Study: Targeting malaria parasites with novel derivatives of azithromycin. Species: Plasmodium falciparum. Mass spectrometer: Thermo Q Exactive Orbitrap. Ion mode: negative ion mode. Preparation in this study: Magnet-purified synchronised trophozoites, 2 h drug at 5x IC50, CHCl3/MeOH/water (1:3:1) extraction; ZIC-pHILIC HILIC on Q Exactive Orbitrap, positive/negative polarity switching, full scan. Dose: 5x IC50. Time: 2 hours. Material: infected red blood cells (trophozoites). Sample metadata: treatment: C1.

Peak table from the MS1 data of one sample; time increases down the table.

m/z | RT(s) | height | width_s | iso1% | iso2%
635.491 | 223 | 1.4e5 | 6 | - | -
685.504 | 223 | 1.1e5 | 4 | - | -
516.333 | 223 | 9.5e4 | 11 | - | -
277.184 | 223 | 4.4e4 | 9 | - | -
91.287 | 223 | 3.9e4 | 5 | - | -
305.249 | 224 | 2.0e5 | 11 | - | -
712.296 | 224 | 1.3e5 | 8 | - | -
644.600 | 225 | 2.0e5 | 13 | 54 | -
508.474 | 225 | 1.1e5 | 7 | - | -
283.208 | 226 | 1.8e5 | 6 | - | -
896.602 | 226 | 1.5e5 | 18 | - | -
295.228 | 226 | 1.2e5 | 5 | - | -
295.264 | 226 | 5.4e4 | 11 | - | -
91.022 | 226 | 4.7e4 | 13 | - | -
620.600 | 227 | 1.3e5 | 12 | - | -
223.028 | 227 | 1.3e5 | 6 | - | -
697.293 | 227 | 1.2e5 | 12 | - | -
297.281 | 227 | 9.9e4 | 15 | - | -
94.291 | 227 | 6.5e4 | 8 | - | -
85.061 | 227 | 3.6e4 | 6 | - | -
679.508 | 228 | 1.3e5 | 8 | - | -
894.589 | 228 | 1.2e5 | 13 | - | -
309.281 | 228 | 9.7e4 | 6 | - | -
534.491 | 228 | 5.4e4 | 6 | - | -
182.010 | 228 | 4.3e4 | 9 | - | -
85.173 | 228 | 3.9e4 | 7 | - | -
267.233 | 229 | 1.9e5 | 15 | - | -
758.567 | 229 | 5.9e4 | 10 | - | -
297.207 | 229 | 5.1e4 | 6 | - | -
283.324 | 230 | 2.1e5 | 11 | - | -
723.515 | 230 | 2.0e5 | 6 | - | -
866.559 | 230 | 1.9e5 | 12 | - | -
752.556 | 230 | 1.6e5 | 7 | - | -
841.545 | 230 | 1.5e5 | 20 | - | -
689.497 | 230 | 1.5e5 | 9 | - | -
719.536 | 230 | 1.1e5 | 22 | - | -
90.953 | 230 | 8.9e4 | 17 | - | -
91.400 | 230 | 3.9e4 | 7 | - | -
91.065 | 230 | 3.8e4 | 8 | - | -
807.563 | 230 | 1.5e5 | 8 | - | -
804.576 | 230 | 1.5e5 | 4 | - | -
112.986 | 230 | 1.4e5 | 10 | - | -
447.135 | 230 | 1.1e5 | 7 | - | -
686.476 | 230 | 1.1e5 | 9 | - | -
281.265 | 230 | 6.8e4 | 5 | - | -
88.286 | 230 | 3.9e4 | 7 | - | -
388.156 | 231 | 2.2e5 | 10 | - | -
730.540 | 231 | 2.2e5 | 17 | 48 | -
817.545 | 231 | 1.5e5 | 12 | - | -
301.218 | 231 | 1.1e5 | 14 | - | -
225.186 | 232 | 1.9e5 | 10 | - | -
193.051 | 232 | 1.3e5 | 6 | - | -
91.174 | 232 | 1.1e5 | 54 | - | -
724.526 | 232 | 5.9e4 | 6 | - | -
91.289 | 233 | 2.0e5 | 10 | - | -
309.172 | 233 | 1.7e5 | 11 | - | -
227.167 | 233 | 1.4e5 | 16 | - | -
286.273 | 233 | 1.4e5 | 5 | - | -
339.327 | 234 | 5.8e4 | 6 | - | -
283.317 | 235 | 2.2e5 | 20 | - | -
1088.849 | 237 | 8.7e4 | 12 | - | -
143.035 | 237 | 7.0e4 | 19 | - | -
872.600 | 238 | 1.8e5 | 18 | - | -
218.987 | 239 | 7.7e4 | 16 | - | -
390.286 | 240 | 1.9e5 | 14 | - | -
687.580 | 240 | 1.9e5 | 10 | - | -
871.589 | 240 | 1.7e5 | 19 | - | -
522.283 | 240 | 1.7e5 | 8 | - | -
804.576 | 240 | 1.6e5 | 8 | - | -
299.259 | 241 | 2.1e5 | 6 | - | -
91.289 | 241 | 1.8e5 | 22 | - | -
371.281 | 241 | 1.7e5 | 7 | - | -
347.281 | 241 | 1.9e5 | 7 | - | -
184.143 | 241 | 1.5e5 | 7 | - | -
639.521 | 241 | 6.4e4 | 4 | - | -
94.068 | 241 | 4.4e4 | 27 | - | -
283.222 | 242 | 2.2e5 | 11 | - | -
283.213 | 242 | 2.1e5 | 8 | - | -
103.015 | 242 | 4.6e4 | 8 | - | -
796.564 | 243 | 2.1e5 | 29 | - | -
145.051 | 243 | 1.2e5 | 7 | - | -
820.488 | 243 | 6.5e4 | 5 | - | -
402.295 | 245 | 1.6e5 | 18 | - | -
205.160 | 245 | 1.3e5 | 16 | - | -
780.541 | 245 | 1.3e5 | 5 | - | -
224.166 | 245 | 5.9e4 | 6 | - | -
728.526 | 246 | 1.2e5 | 7 | - | -
524.300 | 246 | 1.1e5 | 9 | - | -
800.509 | 246 | 6.8e4 | 7 | - | -
418.318 | 246 | 6.2e4 | 20 | - | -
791.598 | 247 | 1.4e5 | 18 | - | -
93.735 | 247 | 6.6e4 | 6 | - | -
690.507 | 248 | 1.5e5 | 9 | - | -
758.497 | 248 | 1.3e5 | 9 | - | -
193.051 | 248 | 6.5e4 | 21 | - | -
473.312 | 248 | 6.1e4 | 7 | - | -
255.126 | 248 | 4.5e4 | 8 | - | -
869.575 | 249 | 2.0e5 | 8 | - | -
663.522 | 249 | 6.3e4 | 21 | - | -
414.287 | 250 | 1.8e5 | 18 | - | -
